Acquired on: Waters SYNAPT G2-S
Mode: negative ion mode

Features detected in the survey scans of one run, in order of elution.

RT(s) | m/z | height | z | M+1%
352 | 267.161 | 2.3e3 | - | -
352 | 297.114 | 1.8e3 | - | -
352 | 210.114 | 1.7e3 | - | -
352 | 321.137 | 9.4e2 | - | -
352 | 319.029 | 9.2e2 | - | -
352 | 145.931 | 8.7e2 | - | -
352 | 428.136 | 8.7e2 | - | -
352 | 101.941 | 5.8e2 | - | -
356 | 529.136 | 2.1e3 | - | -
356 | 291.001 | 2.1e3 | - | -
356 | 535.055 | 1.7e3 | - | -
356 | 406.192 | 1.1e3 | - | -
356 | 243.035 | 9.7e2 | - | -
356 | 247.011 | 9.3e2 | - | -
356 | 195.912 | 4.3e2 | - | -
360 | 303.218 | 2.5e3 | - | -
360 | 285.171 | 2.5e3 | - | -
360 | 185.119 | 2.2e3 | - | -
360 | 317.198 | 2.2e3 | - | -
360 | 313.166 | 1.8e3 | - | -
360 | 283.155 | 1.4e3 | - | -
360 | 383.208 | 1.1e3 | - | -
360 | 395.009 | 8.8e2 | - | -
360 | 371.172 | 8.6e2 | - | -
360 | 479.193 | 8.6e2 | - | -
360 | 575.089 | 8.2e2 | - | -
360 | 130.966 | 7.0e2 | - | -
360 | 361.186 | 5.4e2 | - | -
360 | 477.234 | 5.0e2 | - | -
364 | 459.223 | 2.1e3 | - | -
364 | 487.185 | 1.4e3 | - | -
364 | 441.214 | 7.5e2 | - | -
369 | 441.177 | 1.1e3 | - | -
372 | 393.157 | 9.8e2 | - | -
377 | 283.119 | 1.6e3 | - | -
377 | 445.078 | 1.3e3 | - | -
377 | 235.135 | 1.2e3 | - | -
377 | 485.202 | 7.8e2 | - | -
377 | 421.159 | 6.6e2 | - | -
381 | 249.114 | 2.4e3 | - | -
381 | 318.139 | 2.2e3 | - | -
381 | 461.240 | 2.1e3 | - | -
381 | 282.135 | 1.7e3 | - | -
381 | 427.163 | 1.5e3 | - | -
381 | 327.109 | 1.0e3 | - | -
381 | 375.275 | 5.7e2 | - | -
385 | 426.162 | 2.3e3 | - | -
385 | 310.166 | 1.9e3 | - | -
385 | 378.159 | 1.9e3 | - | -
385 | 453.177 | 1.5e3 | - | -
385 | 443.230 | 1.3e3 | - | -
385 | 513.270 | 1.3e3 | - | -
385 | 407.136 | 1.2e3 | - | -
390 | 535.147 | 2.4e3 | - | -
390 | 225.114 | 2.3e3 | - | -
390 | 433.208 | 2.1e3 | - | -
390 | 447.207 | 2.0e3 | - | -
390 | 299.187 | 1.9e3 | - | -
390 | 527.249 | 1.6e3 | - | -
390 | 367.213 | 1.4e3 | - | -
390 | 281.176 | 1.3e3 | - | -
390 | 325.203 | 1.1e3 | - | -
390 | 443.192 | 1.1e3 | - | -
390 | 547.017 | 1.1e3 | - | -
390 | 179.056 | 1.0e3 | - | -
390 | 541.030 | 1.0e3 | - | -
390 | 510.241 | 9.7e2 | - | -
390 | 485.239 | 9.1e2 | - | -
390 | 395.172 | 8.4e2 | - | -
393 | 307.166 | 2.2e3 | - | -
393 | 343.212 | 2.1e3 | - | -
393 | 231.033 | 2.0e3 | - | -
393 | 361.167 | 1.7e3 | - | -
393 | 315.182 | 1.6e3 | - | -
393 | 509.238 | 1.3e3 | - | -
393 | 495.184 | 1.3e3 | - | -
393 | 479.192 | 1.0e3 | - | -
393 | 251.095 | 1.0e3 | - | -
393 | 329.197 | 7.6e2 | - | -
398 | 193.036 | 2.5e3 | - | -
398 | 367.140 | 1.9e3 | - | -
398 | 483.224 | 1.7e3 | - | -
398 | 308.152 | 1.6e3 | - | -
398 | 241.145 | 1.5e3 | - | -
398 | 373.187 | 1.5e3 | - | -
398 | 311.151 | 1.5e3 | - | -
398 | 521.167 | 1.4e3 | - | -
398 | 423.167 | 1.3e3 | - | -
398 | 447.164 | 9.8e2 | - | -
398 | 320.155 | 9.7e2 | - | -
398 | 341.197 | 9.5e2 | - | -
398 | 484.237 | 6.7e2 | - | -
402 | 263.129 | 1.9e3 | - | -
402 | 446.187 | 1.2e3 | - | -
402 | 449.183 | 1.1e3 | - | -
402 | 465.215 | 1.1e3 | - | -
402 | 471.223 | 1.0e3 | - | -
402 | 373.259 | 9.3e2 | - | -
402 | 337.166 | 9.2e2 | - | -
402 | 343.121 | 7.4e2 | - | -
402 | 371.244 | 6.8e2 | - | -
402 | 378.011 | 5.3e2 | - | -
406 | 253.049 | 2.0e3 | - | -
406 | 279.125 | 1.9e3 | - | -
406 | 425.219 | 1.8e3 | - | -
406 | 248.130 | 1.7e3 | - | -
406 | 276.128 | 1.5e3 | - | -
406 | 499.177 | 1.5e3 | - | -
406 | 275.130 | 1.1e3 | - | -
406 | 379.048 | 1.0e3 | - | -
406 | 423.202 | 1.0e3 | - | -
406 | 339.181 | 9.3e2 | - | -
406 | 323.188 | 8.1e2 | - | -
406 | 588.214 | 7.9e2 | - | -
406 | 505.204 | 7.5e2 | - | -
406 | 294.172 | 7.0e2 | - | -
410 | 358.170 | 2.2e3 | - | -
410 | 439.198 | 2.2e3 | - | -
410 | 378.195 | 2.1e3 | - | -
410 | 236.129 | 1.2e3 | - | -
410 | 459.225 | 1.1e3 | - | -
410 | 300.128 | 8.2e2 | - | -
410 | 351.217 | 8.2e2 | - | -
410 | 412.179 | 7.5e2 | - | -
410 | 461.218 | 6.5e2 | - | -
410 | 428.138 | 5.1e2 | - | -
414 | 368.154 | 2.5e3 | - | -
414 | 297.078 | 1.8e3 | - | -
414 | 294.134 | 1.8e3 | - | -
414 | 293.105 | 1.5e3 | - | -
414 | 296.187 | 1.5e3 | - | -
414 | 441.215 | 1.2e3 | - | -
414 | 495.224 | 1.1e3 | - | -
414 | 427.233 | 7.4e2 | - | -
414 | 343.051 | 7.4e2 | - | -
418 | 388.181 | 2.1e3 | - | -
418 | 431.167 | 1.8e3 | - | -
418 | 275.096 | 1.8e3 | - | -
418 | 397.222 | 1.6e3 | - | -
418 | 353.125 | 1.5e3 | - | -
418 | 313.063 | 1.2e3 | - | -
418 | 382.195 | 6.9e2 | - | -
422 | 418.224 | 2.4e3 | - | -
422 | 211.134 | 2.2e3 | - | -
422 | 309.135 | 2.1e3 | - | -
422 | 279.160 | 1.7e3 | - | -
422 | 431.171 | 1.2e3 | - | -
422 | 463.201 | 1.1e3 | - | -
422 | 130.966 | 1.0e3 | - | -
422 | 449.221 | 1.0e3 | - | -
422 | 236.095 | 9.2e2 | - | -
422 | 493.244 | 8.4e2 | - | -
422 | 248.900 | 8.3e2 | - | -
422 | 345.172 | 5.6e2 | - | -
422 | 224.067 | 5.1e2 | - | -
422 | 146.961 | 4.6e2 | - | -
422 | 270.052 | 3.5e2 | - | -
427 | 186.930 | 2.5e3 | - | -
427 | 264.125 | 2.3e3 | - | -
427 | 313.111 | 2.2e3 | - | -
427 | 429.154 | 6.3e2 | - | -
427 | 207.140 | 4.6e2 | - | -
427 | 433.184 | 4.1e2 | - | -
430 | 183.103 | 2.4e3 | - | -
430 | 348.185 | 2.3e3 | - | -
430 | 302.144 | 2.0e3 | - | -
430 | 353.197 | 1.9e3 | - | -
430 | 533.236 | 1.1e3 | - | -
430 | 461.179 | 8.4e2 | - | -
430 | 345.133 | 6.7e2 | - | -
430 | 469.160 | 4.4e2 | - | -
430 | 411.978 | 3.6e2 | - | -
430 | 557.023 | 3.5e2 | - | -
435 | 174.956 | 2.1e3 | - | -
435 | 307.194 | 1.9e3 | - | -
435 | 254.917 | 1.7e3 | - | -
435 | 369.192 | 8.7e2 | - | -
435 | 291.125 | 8.4e2 | - | -
435 | 355.178 | 8.1e2 | - | -
435 | 297.041 | 7.6e2 | - | -
435 | 414.191 | 4.5e2 | - | -
435 | 322.045 | 4.2e2 | - | -
435 | 482.219 | 3.5e2 | - | -
439 | 292.155 | 2.1e3 | - | -
439 | 321.133 | 8.9e2 | - | -
439 | 223.134 | 5.5e2 | - | -
442 | 227.129 | 1.8e3 | - | -
442 | 358.132 | 1.6e3 | - | -
442 | 311.186 | 1.2e3 | - | -
442 | 565.266 | 1.1e3 | - | -
442 | 461.253 | 9.4e2 | - | -
442 | 361.127 | 4.8e2 | - | -
442 | 463.233 | 4.7e2 | - | -
442 | 265.109 | 4.3e2 | - | -
442 | 154.895 | 3.1e2 | - | -
447 | 351.018 | 1.4e3 | - | -
447 | 322.904 | 6.1e2 | - | -
447 | 354.174 | 4.3e2 | - | -
447 | 328.861 | 2.7e2 | - | -
451 | 305.142 | 2.1e3 | - | -
